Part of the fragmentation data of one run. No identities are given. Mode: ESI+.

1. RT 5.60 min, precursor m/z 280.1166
280.1158=1000|170.0482=537|153.0213=419|224.0597=394|204.1094=215|226.0552=178|184.1540=164|125.1049=144|172.0448=123|167.1257=109|205.1060=100|142.1322=99|155.0202=91|238.1673=90|178.0178=81|128.0252=81|197.0398=65|225.0643=46|147.1178=39|128.1028=39|221.1390=38|249.0530=37|179.0415=30|185.1600=28|227.0611=28|118.0532=28|171.0583=28|196.0630=27

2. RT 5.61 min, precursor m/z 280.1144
280.1143=1000|224.0589=733|170.0474=646|204.1081=407|153.0207=395|172.0457=248|125.1062=228|184.1541=160|226.0542=160|205.1063=143|155.0179=120|142.1329=108|178.0148=72|195.0452=72|225.0600=72|249.0523=68|167.1278=67|171.0515=56|128.0271=47|238.1685=45|109.1019=41|128.0999=40|126.1129=36|126.0103=35|185.1621=34|93.0532=32|95.0855=28|179.0163=28

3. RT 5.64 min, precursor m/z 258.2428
258.2441=1000|76.0758=919|183.1756=349|76.0382=322|240.2337=289|247.1263=185|184.0726=141|241.2102=124|219.0865=121|193.8321=114|95.0840=107|180.1499=107|85.1029=104|97.1053=104|183.1001=101|243.1553=91|99.0445=81|185.1685=81|84.9592=77|157.1344=74|181.1266=74|184.1715=74|149.1331=67|216.1486=67|177.1134=64|200.0131=64|154.0812=57|197.1843=54

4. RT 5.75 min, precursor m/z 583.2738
583.2745=1000|523.2534=280|463.2344=161|581.2872=132|254.1076=132|202.1695=129|201.1618=103|253.1065=76|403.2022=63|464.2378=58|117.0713=56|524.2464=56|145.1098=54|123.1189=53|581.3707=52|170.0492=50|133.0980=44|84.9758=39|121.1021=38|401.2343=38|465.2840=38|575.3206=38|159.1167=36|465.2374=34|222.0905=33|79.0521=32|580.3501=32|343.1887=31

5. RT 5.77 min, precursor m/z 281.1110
281.1136=1000|170.0480=742|224.0574=670|153.0204=494|204.1071=483|125.1064=263|226.0543=242|155.0176=226|184.1540=218|172.0438=135|205.1049=129|142.1326=113|225.0587=98|167.1274=89|195.0447=79|238.1654=78|171.0498=69|128.0268=50|178.0158=45|223.0588=41|169.0892=40|236.0832=40|227.0599=37|279.2757=33|221.1407=31|100.1113=28|154.0268=26|156.0200=26

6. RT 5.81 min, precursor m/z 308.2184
291.2786=1000|308.2213=884|224.0598=577|164.1052=348|160.0737=330|142.1319=281|226.0546=243|196.0950=225|167.1320=172|153.0168=168|117.0685=165|178.0199=157|231.1142=146|213.1756=142|236.0818=139|93.0687=127|297.7084=127|232.1064=124|233.1774=124|287.1132=124|291.2396=120|227.0581=112|126.1126=109|119.0719=105|290.2133=105|170.0496=101|121.0292=97|225.0602=97

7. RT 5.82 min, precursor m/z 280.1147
280.1151=1000|170.0477=571|224.0588=546|204.1075=409|153.0213=303|226.0558=221|184.1543=156|172.0440=137|125.1080=117|225.0602=111|128.0257=88|205.1047=79|142.1323=78|155.0172=76|178.0165=71|167.1296=68|171.0514=53|154.0233=50|238.1624=42|185.1587=39|245.1012=35|128.1022=32|126.1116=29|195.0398=29|169.0920=26|277.1208=26|221.0617=26|249.0541=26

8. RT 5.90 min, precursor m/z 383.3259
383.3261=1000|83.0610=124|381.3119=114|341.2141=77|359.2229=36|343.2337=35|280.1251=33|342.2181=32|367.3085=32|201.1639=28|244.2229=27|155.1466=26|144.0659=25|235.1992=25|135.1134=24|197.1400=24|240.2625=23|290.1965=23|177.1184=22|121.0952=21|130.0894=21|261.1776=21|135.0886=20|149.0963=20|95.0849=19|254.2097=19|240.2368=19|241.0925=19

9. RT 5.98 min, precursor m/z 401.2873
401.2884=1000|296.2946=276|297.2985=69|399.3567=30|282.2771=28|399.2659=14|298.3006=12|166.0540=7|283.2844=6

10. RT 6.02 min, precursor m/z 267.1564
265.2651=1000|267.1558=844|225.0551=100|158.0341=92|114.0825=86|149.1310=84|245.1147=84|155.0195=72|79.0527=67|169.9903=61|189.1255=61|225.1081=61|96.0668=59|226.2644=59|135.0891=56|181.9285=56|261.1341=56|170.0900=47|180.1723=47

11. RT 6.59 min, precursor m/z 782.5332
782.5319=1000|778.5770=38|780.5286=36|133.0880=29|89.0608=26|779.5779=20|779.4358=20|254.1066=14|177.1149=14

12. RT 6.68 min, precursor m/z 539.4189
281.2087=1000|133.0845=298|539.4177=205|89.0592=177|282.2115=154|177.1142=150|371.2256=141|213.2199=61|505.2064=50|301.2781=47|170.0458=44|407.3063=43|495.3922=38|372.2295=34|537.3193=29|257.2505=28|134.0902=28|85.1008=27|184.1548=27|175.0964=25|407.8023=24|127.1465=24|537.3721=24|221.1376=23|302.2799=22|336.1719=22|100.1112=21

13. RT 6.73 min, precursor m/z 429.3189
429.3172=1000|324.3256=244|325.3307=48|427.3896=34|271.1568=18|326.3316=12|413.3021=11|280.1129=9|109.0642=7|409.3366=7|281.1138=6|427.3480=6|371.1841=6|132.1044=6|325.2768=6|87.0425=6|263.8054=5|171.1191=5|153.0277=5

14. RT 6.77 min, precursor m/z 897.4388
897.4454=1000|895.4679=174|837.4285=142|657.3693=68|537.3170=59|777.4028=53|185.1334=52|838.4277=46|717.3810=43|895.5683=40|893.5948=36|254.1175=35|836.4487=35|157.0993=34|477.3006=34|598.3514=34|757.4283=34|177.1050=32|221.1345=30|895.0397=29|859.5154=29|355.2926=28|835.4272=28|146.1103=27|151.0776=27|336.2780=27|606.3603=27|839.4062=26

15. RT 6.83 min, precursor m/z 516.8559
133.0849=1000|89.0589=893|508.3421=877|516.8556=744|232.1287=698|221.1373=573|271.2646=527|177.1122=476|505.8673=466|417.2455=425|117.0899=422|166.0889=386|508.8450=353|210.1153=274|87.0409=258|188.1038=256|175.1320=233|506.3486=212|241.1324=210|414.7517=205|113.1275=197|178.1169=189|406.2534=171|227.2385=153|415.2669=153|503.3286=153|80.0513=151|91.0763=151

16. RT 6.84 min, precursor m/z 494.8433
133.0854=1000|89.0584=932|435.2732=694|486.3298=565|375.2485=555|395.2240=486|493.3104=415|221.1371=374|188.1044=373|341.3056=335|177.1111=334|166.0907=320|384.2371=270|232.1270=269|95.0833=231|144.0753=221|395.7281=220|124.0804=197|433.2885=197|486.8333=185|484.3488=176|155.0977=171|436.2766=163|345.2384=160|377.2206=149|276.1571=146|373.2151=137|315.2242=133

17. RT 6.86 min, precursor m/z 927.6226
927.6242=1000|925.4800=419|923.6666=108|133.0853=56|685.3995=49|924.6794=44|865.4598=44|805.4275=43|866.4537=43|565.3585=42|924.4882=38|745.4105=38|923.5643=34|746.4217=26|625.3720=26|867.4594=24|221.1401=21|923.4887=21|626.3733=20|806.4317=18|925.6699=17|177.1111=14|291.2331=14|505.3310=14|167.1310=13|920.1541=13|121.1003=13|564.3748=13

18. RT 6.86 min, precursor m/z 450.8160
89.0587=1000|133.0852=601|442.3017=575|351.2002=546|177.1138=444|254.1454=292|210.1146=289|166.0902=241|221.1423=220|351.7002=208|340.2140=194|155.0961=181|134.0883=174|442.8025=166|111.1156=160|348.7209=157|85.1019=147|87.0427=147|188.1065=145|353.2238=126|99.1143=124|232.1275=124|124.0795=123|178.1165=111|301.2250=102|448.3472=100|183.2109=94|443.3241=90

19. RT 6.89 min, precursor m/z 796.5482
796.5479=1000|792.5924=42|793.5919=21|89.0584=16

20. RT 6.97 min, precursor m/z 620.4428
620.4434=1000|540.0043=120|393.9704=63|475.9919=53|558.0146=49|455.9871=40|413.9797=37|477.9853=35|245.9377=29|247.9317=29|351.9592=29|243.9406=28|267.9406=27|289.9433=26|331.9532=25|541.0085=23|287.9473=21|269.9357=21|329.9577=20|290.9276=18|227.9251=18|617.4987=15|212.9157=15|391.9719=15

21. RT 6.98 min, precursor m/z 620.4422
620.4423=1000|540.0065=129|393.9690=64|331.9526=56|475.9944=51|245.9377=45|477.9896=45|243.9411=40|289.9424=38|413.9748=38|247.9330=38|290.9271=37|558.0171=36|455.9877=32|267.9407=32|269.9353=29|287.9464=24|212.9151=24|229.9198=23|227.9280=22|351.9607=22|246.9202=21|415.9721=20|274.9325=18|309.9542=17|244.9252=17|352.9476=17|248.9165=17

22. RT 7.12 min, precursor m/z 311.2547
311.2560=1000|309.3120=188|292.2663=114|163.1539=108|221.2242=106|126.0522=95|309.7121=93|309.2702=82|107.0505=77|137.1287=71|309.1310=71|149.1313=69|236.2353=66|275.2792=66|302.7440=66|81.0666=63|121.0980=61|209.1806=58|291.2597=56|157.1205=53|197.0429=53|199.1670=53|179.1044=50|242.2523=48|269.1256=45

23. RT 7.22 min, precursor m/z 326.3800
326.3825=1000|310.3127=313|186.2198=129|324.2831=110|109.1040=82|254.2858=74|141.1013=72|245.1547=70|184.2049=68|202.1817=63|167.0865=61|125.1382=59|273.0578=57|105.0696=55|324.7619=53|254.2473=51|184.1674=49|145.1021=47|280.2928=47|159.0787=44|215.1069=44|279.2037=44|292.2991=44|306.2966=44|81.0703=42|86.0608=42|133.0907=42|297.2946=42

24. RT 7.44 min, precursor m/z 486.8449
89.0586=1000|133.0846=953|373.2174=695|177.1097=579|478.3394=430|362.2212=383|254.1440=369|166.0899=307|373.7178=305|486.8381=298|221.1392=291|188.1022=274|293.2231=239|85.0987=225|484.3628=220|481.2581=210|210.1177=192|276.1481=177|478.8366=175|479.3264=166|309.1976=158|421.2413=158|99.1138=149|144.0801=149|484.3990=149|199.1306=137|333.1880=130|211.1282=128

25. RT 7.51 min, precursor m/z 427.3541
425.3733=1000|165.0902=927|425.4175=397|408.3102=270|254.2476=252|226.2168=223|85.0280=213|409.3087=173|170.0779=150|227.2251=150|166.0900=134|243.2466=126|324.3333=105|204.1094=97|135.1133=92|196.0916=92|83.0746=87|365.8796=87|118.0868=84|124.1032=84|244.2506=84|290.2853=81|425.3009=81|121.1024=79|178.0106=79|180.1360=79|201.1327=79|221.8430=79

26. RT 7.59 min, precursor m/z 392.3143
392.3150=1000|373.3225=120|177.1043=95|305.3016=91|121.0651=79|250.2481=79|103.0817=73|347.3426=70|172.9912=64|86.0945=56|178.1220=56|389.3046=56|278.3474=54|390.3593=50|334.3384=48|347.3084=48|109.0745=46|253.1356=46|239.1767=44|374.3155=44|375.3274=44|203.8916=41|227.1751=41|277.2533=41|243.1328=39|349.3202=39|184.0700=37|369.8670=37

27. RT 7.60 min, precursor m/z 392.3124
392.3124=1000|373.3243=85|345.3324=74|184.0736=61|149.0857=55|177.1174=48|139.0883=44|155.0860=44|136.1206=42|109.0706=40|165.0777=40|264.1922=40|151.0878=38|347.3134=38|124.0705=36|305.3105=36|376.3528=34|155.0090=32|192.1848=32|345.7982=32|81.0649=30|86.0929=30|187.0741=30|390.3486=30|147.0645=28|347.0847=28|318.3196=27|293.2956=26

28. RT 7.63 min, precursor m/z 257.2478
257.2473=1000|187.1685=124|89.0590=117|111.1126=115|99.1133=111|139.1205=108|83.0859=100|103.0741=93|81.0737=82|173.1465=82|120.0819=76|131.1076=76|129.0670=72|181.1435=72|85.1037=67|188.0630=67|97.1030=65|87.0801=59|236.2194=59|199.1668=56|109.0990=54|110.1054=54|118.0919=52|247.2133=52|230.2480=50|97.0662=48|149.1331=46|117.0910=41

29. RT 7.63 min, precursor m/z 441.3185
441.3164=1000|439.3932=413|439.3505=50|257.2585=45|240.2330=41|285.2920=38|165.0913=28|179.1772=28|163.1091=27|109.0985=22|131.0465=20|177.1658=20|261.2572=20|84.0889=19|322.3467=18|421.3570=18|207.2056=18|264.2874=18|174.1377=17|425.3861=17|95.0864=17|85.1005=16|83.0483=16|105.0671=16|151.1475=16|99.0840=15|379.1941=15|438.4093=15

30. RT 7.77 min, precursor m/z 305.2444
305.2464=1000|303.3289=212|303.2357=175|121.0268=165|151.1209=156|212.2354=132|294.7586=132|83.0800=127|122.0927=127|169.0861=113|173.0955=109|97.1003=104|111.0604=104|170.1595=80

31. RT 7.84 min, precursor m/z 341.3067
341.3051=1000|321.3140=82|99.1168=79|213.1780=46|109.1040=41|97.0908=40|338.0743=40|83.0818=37|170.1534=37|322.2168=37|240.2316=35|123.1180=33|181.1070=33|283.2580=33|327.1994=33|324.3513=32|339.3139=32|249.1902=30|130.0649=29|281.7875=29|265.1306=27

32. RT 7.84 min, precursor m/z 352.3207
324.3275=1000|352.3225=715|325.3282=284|263.2357=264|245.2278=98|81.0692=86|338.3403=66|227.2035=62|350.3081=61|119.0836=58|332.3191=58|98.9846=54|335.2897=54|350.3385=54|333.3205=47|125.0082=40|265.7808=39|306.3008=39|264.2524=37|175.1471=36|350.2668=35|125.0701=33|308.3177=33|319.2800=33|95.0838=32|147.1118=32|98.9408=30|127.0971=30

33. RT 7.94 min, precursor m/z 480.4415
480.4424=1000|280.2632=813|242.2123=362|462.4295=294|298.2747=273|281.2646=164|263.2369=150|200.2013=102|262.2527=100|183.1761=87|463.4353=79|299.2760=68|243.2133=53|224.1991=45|95.0835=43|81.0697=30|252.2692=29|268.2590=28|238.2538=27|464.4417=22|85.1000=19|109.0990=18|93.0662=18|83.0857=17|264.2420=16

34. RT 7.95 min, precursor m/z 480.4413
480.4424=1000|280.2635=881|462.4318=344|263.2370=227|298.2754=216|242.2120=214|281.2688=170|463.4265=141|262.2529=102|200.2003=82|299.2717=55|478.3207=46|268.2674=45|81.0714=44|214.1783=42|183.1722=42|264.2404=42|308.3011=40|244.2172=38|459.4367=33|283.2692=31|243.2068=31|282.2711=31|88.0381=29|312.3011=29|478.3959=29|297.7249=29|224.1983=27

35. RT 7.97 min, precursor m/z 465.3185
465.3200=1000|463.3981=169|239.1478=165|89.0579=159|405.3008=154|406.3004=108|133.0848=93|463.3459=65|81.0688=41|313.2990=41|184.1331=38|377.3455=33|289.2935=32|240.1558=31|463.2900=29|151.0977=29|179.0694=29|340.9250=28|350.7002=28|326.7115=26|462.3914=26|134.0592=25|170.0791=25|419.3604=25|449.3836=25|297.2799=25|98.9793=23|107.0713=23

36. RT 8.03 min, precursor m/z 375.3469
89.0579=1000|375.3415=945|151.0954=699|350.3434=468|107.0679=244|351.3530=215|133.0862=199|355.3133=147|356.3494=138|265.0743=131|373.3535=131|90.0620=99|102.9282=93|313.2009=90|357.2704=90|359.0555=90|110.0560=87|180.1567=87|279.2248=87|229.1311=80|87.0826=74|110.8919=74|152.0941=74|355.2550=70|362.3572=70|131.0869=67|177.0775=67|177.1565=64

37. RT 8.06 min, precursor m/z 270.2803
270.2802=1000|268.2618=42|136.0717=32|239.1333=25|227.0609=24|141.1595=23|200.1161=23|262.2293=23|177.0365=22|85.1020=21

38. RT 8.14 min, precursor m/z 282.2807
282.2776=1000|111.1146=76|97.0984=66|109.1015=66|235.2473=66|95.0849=57|198.0809=55|250.2472=53|98.0966=47|258.8995=42|163.1174=40|205.1265=38|123.0730=36|111.0801=34|280.2596=34

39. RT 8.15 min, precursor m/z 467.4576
467.4569=1000|285.2899=548|268.2647=166|86.0955=95|286.2924=94|269.2663=37|183.1778=22|103.1226=17|465.3229=16|287.2949=15

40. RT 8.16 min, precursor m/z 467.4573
467.4576=1000|285.2906=408|268.2633=112|86.0971=103|286.2964=91|465.3160=40|103.1205=29|183.1749=21|269.2641=18|200.2021=18|465.3835=15|287.2962=11|121.1048=11|449.4396=11|156.1351=8

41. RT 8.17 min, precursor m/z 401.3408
401.3427=1000|383.3304=107|132.1031=94|175.1095=59|95.0864=57|399.2691=56|293.2999=54|399.3588=47|382.3680=44|86.0953=44|89.0605=44|123.1156=44|147.1178=44|152.1475=42|257.2176=40|145.0979=39|247.1640=39|204.0261=38|318.7544=35|385.3625=35|338.3086=34|399.3063=33|213.1644=32|184.0748=30|187.1140=30|200.7698=29|217.1640=28|365.3230=28

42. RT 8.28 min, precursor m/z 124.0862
124.0866=1000|75.7524=31

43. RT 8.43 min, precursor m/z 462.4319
262.2538=1000|462.4260=457|263.2603=304|280.2629=203|460.3870=169|281.2681=140|432.4271=137|459.3890=128|459.4266=124|250.2510=101|460.2924=99|288.2320=83|427.4042=83|441.3821=79|105.0606=77|178.0354=77|443.2890=77|311.2992=70|446.3762=70|145.1664=68|191.1051=68|299.0533=68|203.1057=65|116.9930=63|386.3882=63|459.3445=63|124.1189=61|171.9689=59

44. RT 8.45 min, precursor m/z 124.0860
124.0859=1000|83.0628=11

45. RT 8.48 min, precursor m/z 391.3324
391.3322=1000|97.0768=115|389.3643=80|179.0800=56|167.0322=50|166.0729=45|136.0913=32|389.1902=32|129.0684=31|349.3298=31|111.0813=30|117.0950=30|168.0351=30|124.0889=27|321.3218=26|335.3470=26|167.9553=25|167.0867=23|149.0251=22|207.0277=22|261.2649=22|135.0896=21|183.0214=21|229.1338=21|347.3494=21|147.1026=20|227.2005=20|378.7916=20

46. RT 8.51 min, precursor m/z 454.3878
454.3898=1000|130.0849=471|438.4268=267|436.3795=145|284.2928=126|435.3692=120|452.3396=114|257.2061=103|437.2625=103|362.3443=101|451.3791=97|109.1016=93|452.5139=85|255.0770=81|87.0417=78|200.1989=76|436.3343=76|105.0694=74|255.1612=72|172.1714=70|161.1156=68|286.2409=68|85.1043=66|217.1673=66|370.3065=64|439.3632=64|191.1818=60|240.1584=60

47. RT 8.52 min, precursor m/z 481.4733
481.4724=1000|254.2478=332|271.2743=267|299.3068=237|282.2787=228|479.4120=147|283.2861=61|262.2528=53|462.4263=44|200.2030=42|300.2990=42|464.3999=39|272.2775=35|255.2567=33|183.1759=29|147.1155=28|461.3955=26|89.0605=25|463.4527=25|256.2518=24|463.4170=24|130.0882=22|263.2604=22|211.1988=21|361.3061=21|245.2315=20|272.2345=19|278.2437=19

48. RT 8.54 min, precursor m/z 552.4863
535.4600=1000|552.4893=576|89.0609=404|133.0846=237|536.4535=204|283.1727=161|117.0888=112|177.1087=110|111.1176=104|534.5001=101|550.4350=98|85.1027=75|291.2149=71|221.1402=69|97.0933=68|537.4643=68|312.3008=66|371.3937=66|455.8714=65|99.1153=62|146.0745=62|463.3969=59|491.4453=59|144.0896=57|189.1609=57|517.4677=54|458.3592=53|385.3820=51

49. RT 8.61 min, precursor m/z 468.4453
250.2523=1000|450.4299=537|270.2417=276|451.4330=229|251.2549=175|268.2638=150|278.2835=102|466.5355=87|432.4167=58|238.2528=57|466.3997=52|271.2448=38|452.4272=34|433.4220=33|326.3049=26|242.2097=24|466.3708=23|264.2700=23|366.3701=22|266.2796=21|136.1251=21

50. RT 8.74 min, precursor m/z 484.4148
484.4181=1000|466.4055=409|264.2673=198|481.4138=195|467.4088=181|464.4511=166|482.4138=165|481.3549=102|463.4224=93|283.2929=80|464.4135=80|465.4481=80|149.1337=79|265.2698=75|124.0736=70|121.1030=69|199.1680=53|97.1025=51|109.1024=49|159.1254=49|161.0854=44|83.0485=43|339.3457=40|144.0861=38|197.0801=38|434.4348=36|482.3412=36|110.0591=34

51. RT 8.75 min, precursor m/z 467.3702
467.3725=1000|452.4473=257|270.2794=97|465.3738=67|464.4386=58|200.1995=53|465.4291=45|252.2666=30|453.4557=29|264.2748=25|267.1572=24|133.0957=24|199.1727=22|434.4301=22|448.4037=22|464.3575=21|407.3241=21|95.0848=18|271.2817=18|450.4225=17|283.2815=16|431.3504=16|180.1031=15|289.2952=15|269.2517=15|426.3594=15|227.0171=14|288.2892=14

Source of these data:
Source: Homo sapiens
Acquired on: maXis
Study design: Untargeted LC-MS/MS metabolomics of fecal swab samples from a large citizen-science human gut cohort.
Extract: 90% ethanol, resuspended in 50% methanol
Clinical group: unhealthy (not otherwise specified)
Material: feces
Study: AmericanGut3K dataset
